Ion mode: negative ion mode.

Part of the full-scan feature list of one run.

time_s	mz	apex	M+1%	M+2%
526	234.062	5.0e4	-	-
526	420.129	4.9e4	-	-
526	380.089	4.6e4	-	-
526	226.049	4.2e4	-	-
526	390.061	4.1e4	-	-
526	447.078	3.7e4	-	-
526	237.004	3.6e4	-	-
526	278.182	3.5e4	-	-
526	418.997	3.5e4	-	-
527	440.152	1.4e5	11	-
528	135.037	4.1e5	-	-
528	165.020	2.9e5	-	-
528	135.073	2.8e5	-	-
528	219.176	1.9e5	-	-
528	98.025	1.7e5	-	-
528	197.022	1.5e5	-	-
528	91.022	1.3e5	-	-
528	171.067	9.7e4	-	-
528	243.084	5.3e4	-	-
528	261.025	5.0e4	-	-
528	612.158	4.3e4	-	-
528	244.986	4.1e4	-	-
528	243.051	3.8e4	-	-
529	441.070	1.5e5	-	-
529	373.063	3.9e4	-	-
529	135.036	4.1e5	-	-
529	256.096	1.8e5	-	-
529	127.999	1.7e5	-	-
529	154.015	1.7e5	-	-
529	144.996	1.3e5	-	-
529	88.988	1.3e5	-	-
529	367.070	1.0e5	-	-
529	211.002	1.0e5	-	-
529	161.046	9.4e4	-	-
529	158.082	9.3e4	-	-
529	217.036	9.1e4	-	-
529	288.976	7.1e4	-	-
529	277.038	6.7e4	-	-
529	276.073	5.5e4	-	-
529	135.045	5.2e4	-	-
529	329.063	4.5e4	-	-
529	378.998	4.0e4	-	-
531	304.068	2.6e5	-	-
531	110.025	2.5e5	-	-
531	199.171	2.4e5	-	-
531	92.048	2.2e5	-	-
531	88.041	1.6e5	-	-
531	215.056	1.3e5	-	-
531	95.980	1.3e5	-	-
531	145.033	1.3e5	-	-
531	413.075	1.1e5	30	-
531	348.075	8.1e4	-	-
531	123.902	7.7e4	-	-
531	142.015	7.6e4	-	-
531	352.042	6.1e4	-	-
531	227.008	5.1e4	-	-
531	375.087	4.9e4	-	-
531	422.144	4.8e4	-	-
531	322.032	4.8e4	-	-
531	306.037	4.4e4	-	-
531	396.059	4.3e4	-	-
531	289.021	4.3e4	-	-
531	418.113	3.7e4	-	-
531	381.068	3.6e4	-	-
532	297.024	5.4e4	-	-
532	369.085	3.1e5	12	-
532	341.073	1.8e5	-	-
532	72.993	1.5e5	-	-
532	157.087	1.4e5	-	-
532	235.046	1.0e5	-	-
532	200.020	8.3e4	-	-
532	343.035	6.5e4	-	-
532	241.218	6.4e4	-	-
532	149.034	5.9e4	-	-
532	409.099	5.7e4	-	-
532	387.079	5.4e4	-	-
532	237.062	5.4e4	-	-
532	357.058	5.4e4	-	-
532	375.078	5.3e4	-	-
532	248.055	4.4e4	-	-
532	411.060	4.3e4	-	-
532	250.145	4.1e4	-	-
532	564.960	4.1e4	-	-
532	585.172	3.8e4	-	-
532	239.141	3.7e4	-	-
532	358.072	3.5e4	-	-
533	666.114	4.9e4	-	-
534	338.078	4.8e5	-	-
534	337.058	3.0e5	15	-
534	354.057	2.3e5	-	-
534	382.081	1.8e5	-	-
534	222.992	1.2e5	-	-
534	384.068	8.4e4	-	-
534	115.077	7.3e4	-	-
534	134.865	7.1e4	-	-
534	336.063	5.0e4	-	-
534	454.090	4.6e4	-	-
534	408.083	4.5e4	-	-
535	340.078	2.1e5	-	-
535	128.983	2.6e5	-	-
535	378.099	1.3e5	-	-
535	312.066	1.1e5	-	-
535	145.026	9.4e4	-	-
535	368.089	9.2e4	-	-
535	364.070	8.7e4	-	-
535	191.039	7.7e4	-	-
535	100.004	7.5e4	-	-
535	165.097	6.1e4	-	-
535	269.015	6.0e4	-	-
535	269.879	5.5e4	-	-
535	396.047	5.1e4	-	-
535	435.096	5.0e4	-	-
535	152.996	4.7e4	-	-
535	361.040	4.3e4	-	-
535	106.023	4.3e4	-	-
535	317.050	4.0e4	-	-
535	440.073	3.8e4	-	-
536	333.045	6.3e4	-	-
536	379.051	4.7e4	-	-
537	664.121	4.6e5	28	-
537	389.058	1.8e5	12	-
537	380.065	1.1e5	-	-
537	81.046	8.3e4	-	-
537	171.139	7.8e4	-	-
537	138.020	7.8e4	-	-
537	83.025	7.0e4	-	-
537	420.072	6.2e4	-	-
537	217.030	5.1e4	-	-
537	211.035	5.0e4	-	-
537	412.079	4.9e4	-	-
537	397.061	4.8e4	-	-
537	101.061	4.5e4	-	-
537	335.061	3.5e4	-	-
537	410.061	3.5e4	-	-
538	157.087	1.1e5	-	-
538	179.056	6.8e4	-	-
538	395.028	5.5e4	-	-
538	273.073	5.0e4	-	-
538	233.155	4.6e4	-	-
538	424.055	4.4e4	-	-
538	416.069	3.7e4	-	-
540	145.063	3.3e5	-	-
540	364.058	2.2e5	-	-
540	229.000	2.2e5	-	-
540	157.124	1.9e5	-	-
540	427.054	1.2e5	-	-
540	259.046	7.9e4	-	-
540	281.058	7.4e4	-	-
540	399.042	6.7e4	-	-
540	113.036	6.6e4	-	-
540	378.037	5.3e4	-	-
540	192.989	5.2e4	-	-
540	367.033	4.6e4	-	-
540	410.048	4.5e4	-	-
540	344.032	4.4e4	-	-
540	495.080	4.4e4	-	-
541	352.070	3.8e5	21	-
541	381.049	1.7e5	8	-
541	397.044	1.2e5	-	-
541	351.022	5.9e4	-	-
541	496.096	3.5e4	-	-
541	419.068	3.1e5	-	-
541	408.060	2.5e5	-	-
541	357.068	2.3e5	-	-
541	381.032	2.0e5	9	-
541	334.059	1.9e5	-	-
541	353.038	1.8e5	7	-
541	379.033	1.7e5	7	-
541	409.080	1.6e5	-	-
541	351.074	1.6e5	-	-
541	381.085	1.2e5	-	-
541	405.086	1.0e5	-	-
541	487.094	9.5e4	30	-
541	345.067	9.5e4	-	-
541	171.030	8.9e4	-	-
541	405.030	8.2e4	37	-
541	380.049	7.9e4	-	-
541	421.025	6.8e4	-	-
541	377.018	6.7e4	-	-
541	505.105	6.0e4	-	-
541	425.074	5.4e4	-	-
541	294.994	5.3e4	-	-
541	396.060	5.0e4	-	-
541	446.991	4.6e4	-	-
541	469.084	4.6e4	-	-
541	313.005	4.5e4	-	-
541	281.029	4.5e4	-	-
541	394.044	4.0e4	-	-
541	277.038	3.6e4	-	-
541	279.070	3.6e4	-	-
541	483.081	3.6e4	-	-
541	272.944	3.4e4	-	-
542	409.044	3.2e5	-	-
542	465.070	4.8e4	-	-
542	425.039	4.0e4	-	-
543	135.036	1.5e5	-	-
543	143.108	1.3e5	-	-
543	203.020	1.2e5	-	-
543	80.965	1.1e5	-	-
543	112.012	1.0e5	-	-
